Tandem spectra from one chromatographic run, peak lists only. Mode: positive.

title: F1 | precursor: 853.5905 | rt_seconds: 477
#	m/z	int
1	853.587	100
2	851.564	5
3	851.515	4
4	850.548	3
5	849.604	2
6	233.081	2
7	849.548	2

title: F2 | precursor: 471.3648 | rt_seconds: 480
#	m/z	int
1	471.366	100
2	411.330	10
3	369.321	5
4	363.174	5
5	251.053	5
6	469.342	4
7	437.347	4
8	109.102	3
9	412.338	3
10	307.116	3
11	468.355	2
12	435.323	2
13	455.346	2
14	161.132	2
15	413.323	2
16	427.278	2
17	351.306	2
18	429.302	2
19	123.117	2
20	453.341	2
21	454.339	2

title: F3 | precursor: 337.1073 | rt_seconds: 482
#	m/z	int
1	337.106	100
2	335.193	6
3	174.992	4

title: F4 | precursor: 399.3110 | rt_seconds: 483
#	m/z	int
1	399.310	100
2	397.295	10
3	311.298	7
4	355.214	6
5	337.114	4
6	338.115	4
7	379.329	4

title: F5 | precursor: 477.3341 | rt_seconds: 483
#	m/z	int
1	477.337	100
2	307.111	14
3	251.048	12
4	475.318	9
5	363.176	9
6	475.278	4
7	474.322	3
8	364.175	2
9	308.117	2
10	165.095	2
11	125.101	2

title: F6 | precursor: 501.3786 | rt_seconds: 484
#	m/z	int
1	501.379	100
2	499.348	3
3	499.370	3
4	337.207	1
5	499.300	1
6	339.222	1

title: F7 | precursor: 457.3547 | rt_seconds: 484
#	m/z	int
1	457.353	100
2	455.355	25
3	421.350	7
4	437.343	3
5	439.361	3
6	422.351	2
7	438.349	2
8	133.103	1
9	121.104	1
10	215.143	1
11	403.331	1
12	165.095	1
13	440.359	1
14	149.134	1
15	135.121	1
16	233.197	1
17	293.138	1
18	173.136	1
19	175.151	1
20	259.206	1
21	455.250	1
22	454.321	1
23	121.068	1
24	191.182	1
25	423.353	1
26	145.101	1
27	187.152	1
28	419.330	1

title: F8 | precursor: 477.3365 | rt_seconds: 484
#	m/z	int
1	477.336	100
2	251.049	11
3	307.114	10
4	475.341	9
5	363.178	7
6	308.114	4
7	337.209	3
8	474.332	2
9	177.095	2
10	147.121	2
11	269.060	2

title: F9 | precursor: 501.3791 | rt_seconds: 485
#	m/z	int
1	501.379	100
2	499.370	3
3	337.208	1
4	498.364	1

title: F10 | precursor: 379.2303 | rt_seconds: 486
#	m/z	int
1	337.206	100
2	319.199	29
3	355.221	11
4	338.211	10
5	320.199	6

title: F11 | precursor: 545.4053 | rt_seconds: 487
#	m/z	int
1	545.406	100
2	543.382	2
3	337.108	1
4	121.068	1
5	475.287	1

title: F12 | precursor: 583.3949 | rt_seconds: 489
#	m/z	int
1	583.397	100
2	581.382	8
3	580.375	4
4	580.804	2
5	580.425	2
6	267.160	2
7	581.309	2
8	541.340	2
9	580.877	2

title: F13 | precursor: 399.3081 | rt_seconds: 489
#	m/z	int
1	399.310	100
2	397.292	16
3	337.106	8

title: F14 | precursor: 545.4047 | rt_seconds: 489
#	m/z	int
1	545.404	100
2	543.334	14
3	543.369	13
4	511.338	4

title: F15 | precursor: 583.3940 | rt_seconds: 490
#	m/z	int
1	583.395	100
2	581.398	8
3	519.263	3
4	558.030	2
5	580.365	2
6	262.997	2
7	267.157	2
8	180.993	2
9	133.085	2
10	317.171	2

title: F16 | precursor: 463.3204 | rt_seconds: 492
#	m/z	int
1	463.320	100
2	461.327	26
3	165.093	5
4	460.350	2

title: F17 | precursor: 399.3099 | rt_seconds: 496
#	m/z	int
1	399.313	100
2	397.297	24
3	337.107	10
4	397.332	9
5	311.297	8

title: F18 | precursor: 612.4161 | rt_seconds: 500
#	m/z	int
1	612.415	100
2	609.405	13
3	609.908	8
4	610.417	7
5	609.329	5
6	610.331	4
7	317.177	4
8	609.838	3
9	610.912	2

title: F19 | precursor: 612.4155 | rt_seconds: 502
#	m/z	int
1	612.417	100
2	609.411	11
3	609.910	8
4	609.337	6
5	331.215	4
6	317.176	4
7	610.394	4
8	610.424	4
9	610.335	3
10	117.093	2
11	443.337	2
12	269.136	2
13	179.073	2
14	315.097	1
15	315.148	1
16	332.224	1
17	583.890	1

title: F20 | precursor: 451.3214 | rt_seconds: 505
#	m/z	int
1	451.321	100
2	449.290	10
3	449.323	8
4	331.216	6
5	433.303	5
6	437.330	4

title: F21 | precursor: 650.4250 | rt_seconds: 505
#	m/z	int
1	337.105	100
2	650.423	76
3	648.430	49
4	647.463	39
5	338.112	22
6	250.122	12
7	612.411	10
8	519.268	10
9	301.216	8
10	221.119	6
11	177.123	6
12	389.123	6
13	647.339	5
14	612.915	5
15	281.137	5
16	646.909	4

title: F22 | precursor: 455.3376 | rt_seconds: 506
#	m/z	int
1	455.336	100
2	453.343	7
3	437.343	6
4	313.209	6
5	407.324	4
6	435.326	4
7	452.323	4

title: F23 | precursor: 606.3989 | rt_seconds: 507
#	m/z	int
1	606.399	100
2	603.445	17
3	603.422	15
4	604.445	12
5	604.399	11
6	604.895	7
7	603.365	5
8	89.060	3
9	377.213	3

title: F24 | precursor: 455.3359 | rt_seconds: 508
#	m/z	int
1	455.335	100
2	453.332	13
3	149.134	5
4	437.348	5
5	119.087	5

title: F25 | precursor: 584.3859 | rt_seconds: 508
#	m/z	int
1	584.387	100
2	541.289	13
3	582.378	13
4	581.395	12
5	267.152	6
6	441.327	5
7	333.190	4
8	581.336	4

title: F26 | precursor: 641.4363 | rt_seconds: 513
#	m/z	int
1	641.436	100
2	305.162	10
3	639.430	8
4	638.415	5
5	638.918	3
6	638.861	3
7	638.361	3
8	117.091	2

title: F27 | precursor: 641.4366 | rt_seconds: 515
#	m/z	int
1	641.437	100
2	639.423	4
3	305.160	3
4	638.447	2
5	303.144	2
6	638.397	2
7	638.930	2
8	563.387	1
9	637.910	1
10	117.092	1
11	460.807	1
12	325.197	1
13	621.421	1

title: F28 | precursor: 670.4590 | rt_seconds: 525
#	m/z	int
1	670.458	100
2	667.513	6
3	667.469	5
4	667.412	4
5	668.515	3
6	668.451	3
7	187.150	2
8	667.955	2

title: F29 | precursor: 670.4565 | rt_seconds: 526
#	m/z	int
1	670.457	100
2	667.450	4
3	667.513	3
4	668.456	2
5	667.367	2
6	667.877	1
7	667.937	1
8	337.105	1

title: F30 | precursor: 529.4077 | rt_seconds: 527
#	m/z	int
1	529.408	100
2	527.389	9
3	527.353	7
4	527.842	5
5	362.858	4

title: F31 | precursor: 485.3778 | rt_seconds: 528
#	m/z	int
1	485.384	100
2	483.338	9

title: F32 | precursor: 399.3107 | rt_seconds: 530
#	m/z	int
1	399.309	100
2	397.330	24
3	337.106	11
4	397.282	6

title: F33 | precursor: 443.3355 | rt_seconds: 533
#	m/z	int
1	441.373	100
2	443.332	33
3	189.165	7
4	123.117	7
5	287.235	6
6	135.118	5
7	233.192	4
8	191.181	4
9	137.132	4
10	149.095	4
11	177.166	4
12	235.172	3
13	95.086	3
14	149.134	3
15	125.096	3
16	173.137	3
17	161.138	3
18	234.196	3
19	69.071	2

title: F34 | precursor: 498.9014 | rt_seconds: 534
#	m/z	int
1	459.323	100
2	460.327	31
3	158.965	11
4	226.954	9
5	90.978	9
6	322.869	8
7	497.322	6
8	497.383	5
9	300.889	4

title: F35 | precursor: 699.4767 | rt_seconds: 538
#	m/z	int
1	699.478	100
2	226.952	7
3	697.466	7
4	697.958	7
5	696.959	4
6	349.188	3
7	337.102	3
8	117.091	2
9	621.414	2

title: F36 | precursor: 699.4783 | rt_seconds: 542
#	m/z	int
1	699.479	100
2	664.447	2
3	226.955	2
4	696.457	2
5	697.463	1
6	664.939	1
7	697.949	1
8	447.293	1
9	349.183	1
10	644.021	1
11	337.110	1
12	505.336	1
13	621.418	1
14	563.374	1
15	81.032	1
16	186.125	1
17	158.963	1
18	389.250	1
19	697.385	1
20	233.176	1
21	313.202	1

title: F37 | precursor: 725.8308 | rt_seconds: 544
#	m/z	int
1	725.834	100
2	723.500	7
3	447.293	6
4	117.092	5
5	467.311	5
6	723.434	5
7	722.486	4
8	563.363	4
9	380.254	3

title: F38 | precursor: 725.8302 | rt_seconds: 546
#	m/z	int
1	725.834	100
2	722.484	5
3	496.329	5
4	723.471	5
5	438.292	4
6	366.138	3
7	409.767	3
8	706.146	3

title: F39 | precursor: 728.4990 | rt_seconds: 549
#	m/z	int
1	725.499	100
2	725.833	100
3	728.499	95
4	726.166	77
5	726.502	38
6	726.834	15
7	725.756	6
8	725.987	4
9	724.970	3
10	726.426	3
11	726.315	2
12	505.331	2
13	725.688	2

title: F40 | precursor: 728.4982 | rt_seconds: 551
#	m/z	int
1	728.500	100
2	725.834	65
3	726.169	50
4	725.498	47
5	726.501	24
6	726.836	8
7	725.396	2
8	117.092	2
9	725.959	2
10	726.045	2
11	724.961	2
12	725.322	1
13	430.846	1
14	320.864	1
15	726.992	1
16	726.400	1
17	337.110	1
18	175.133	1
19	505.337	1
20	389.251	1
21	679.454	1
22	725.191	1
23	724.888	1

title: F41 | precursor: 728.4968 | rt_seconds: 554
#	m/z	int
1	728.499	100
2	725.833	34
3	725.499	27
4	726.169	23
5	726.503	9
6	726.835	5
7	337.103	4
8	447.292	1
9	338.106	1
10	621.418	1
11	117.092	1
12	505.343	1
13	563.375	1
14	724.961	1
15	186.122	1
16	726.296	1
17	157.105	1
18	618.774	1
19	331.212	1
20	622.424	1
21	725.313	1
22	725.668	1

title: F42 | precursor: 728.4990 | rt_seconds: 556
#	m/z	int
1	728.499	100
2	725.832	41
3	725.498	37
4	726.167	28
5	726.501	16
6	337.105	6
7	726.837	5
8	447.292	1
9	186.128	1
10	338.113	1
11	725.388	1
12	725.258	1
13	505.349	1
14	320.870	1
15	389.246	1
16	679.466	1
17	726.752	1
18	725.157	1
19	726.288	1
20	175.131	1
21	621.425	1
22	563.373	1
23	726.343	1

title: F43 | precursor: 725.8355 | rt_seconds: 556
#	m/z	int
1	725.832	100
2	337.108	14
3	723.504	11
4	447.292	4
5	389.250	4
6	679.466	4
7	505.338	3
8	338.110	3
9	157.105	3
10	467.310	3
11	554.372	2
12	563.371	2
13	117.091	2
14	337.071	2
15	409.271	2
16	496.336	2
17	81.033	2
18	175.132	2
19	438.289	2
20	467.811	2
21	525.355	2
22	621.414	2
23	680.458	2
24	158.966	2
25	313.206	2
26	322.212	1

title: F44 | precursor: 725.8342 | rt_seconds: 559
#	m/z	int
1	725.834	100
2	723.502	5
3	723.393	5
4	438.289	2
5	467.303	2
6	667.331	2
7	313.202	2
8	525.347	2
9	380.252	2
10	447.293	2
11	409.767	2
12	563.379	2
13	496.328	2
14	389.250	1
15	409.273	1
16	505.338	1
17	583.398	1
18	679.461	1
19	117.092	1
20	331.224	1
21	668.336	1
22	621.408	1

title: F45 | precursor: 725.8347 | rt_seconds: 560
#	m/z	int
1	725.833	100
2	723.488	3
3	409.269	3
4	723.386	3
5	447.291	2
6	438.796	2
7	117.092	2
8	380.245	2
9	467.309	2
10	525.356	2
11	679.456	2
12	371.237	2
13	554.377	1
14	563.375	1
15	175.131	1
16	351.226	1
17	496.325	1
18	390.854	1
19	722.484	1
20	157.109	1
21	186.126	1
22	667.326	1
23	661.449	1
24	389.249	1
25	496.832	1
26	313.202	1
27	505.337	1
28	429.292	1

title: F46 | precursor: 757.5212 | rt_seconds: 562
#	m/z	int
1	757.522	100
2	755.561	4
3	226.953	3
4	117.092	1
5	505.340	1
6	754.543	1
7	186.130	1

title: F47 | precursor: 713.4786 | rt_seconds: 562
#	m/z	int
1	713.472	100
2	711.520	13
3	711.481	12
4	330.890	8
5	398.875	8
6	534.853	8
7	420.855	7
8	500.798	6
9	710.491	6
10	226.950	6
11	467.307	6

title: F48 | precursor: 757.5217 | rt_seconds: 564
#	m/z	int
1	757.521	100
2	447.296	1
3	226.952	1
4	389.256	1
5	175.134	1
6	755.567	1
7	505.341	1
8	621.420	1
9	186.126	1
10	754.554	1
11	563.380	1
12	216.923	1

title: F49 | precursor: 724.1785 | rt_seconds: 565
#	m/z	int
1	467.311	100
2	721.497	100
3	447.289	86
4	389.249	70
5	722.482	63
6	467.813	61
7	409.269	56
8	496.329	52
9	563.374	51
10	720.991	48
11	438.292	48
12	409.768	46
13	583.400	46
14	679.464	43
15	496.837	42
16	554.366	41
17	505.319	40
18	525.357	38
19	342.223	36
20	380.246	36
21	525.857	35
22	621.420	33
23	429.279	32
24	233.177	31
25	175.134	31

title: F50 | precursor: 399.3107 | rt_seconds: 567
#	m/z	int
1	399.309	100
2	337.105	7
3	340.358	4

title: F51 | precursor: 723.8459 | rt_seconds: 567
#	m/z	int
1	721.492	100
2	409.272	59
3	438.290	42
4	447.299	41
5	679.461	38
6	720.984	38
7	720.481	37
8	525.855	35
9	226.954	32
10	186.126	31
11	438.789	30
12	554.385	28
13	525.350	28
14	467.812	21
15	621.426	21
16	117.092	20
17	389.248	18
18	496.333	18
19	721.990	18
20	505.332	18
21	409.768	16
22	492.805	16
23	563.377	16
24	81.032	16
25	554.873	15

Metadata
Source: Homo sapiens
Acquired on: impact
Study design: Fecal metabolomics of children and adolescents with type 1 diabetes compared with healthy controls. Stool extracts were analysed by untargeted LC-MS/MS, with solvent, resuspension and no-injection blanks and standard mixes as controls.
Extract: methanol-water (1:1)
Clinical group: healthy
Material: feces
Method: C18 reverse phase, positive ESI, Bruker Maxis Impact
Study: SEED Grants - - Fecal
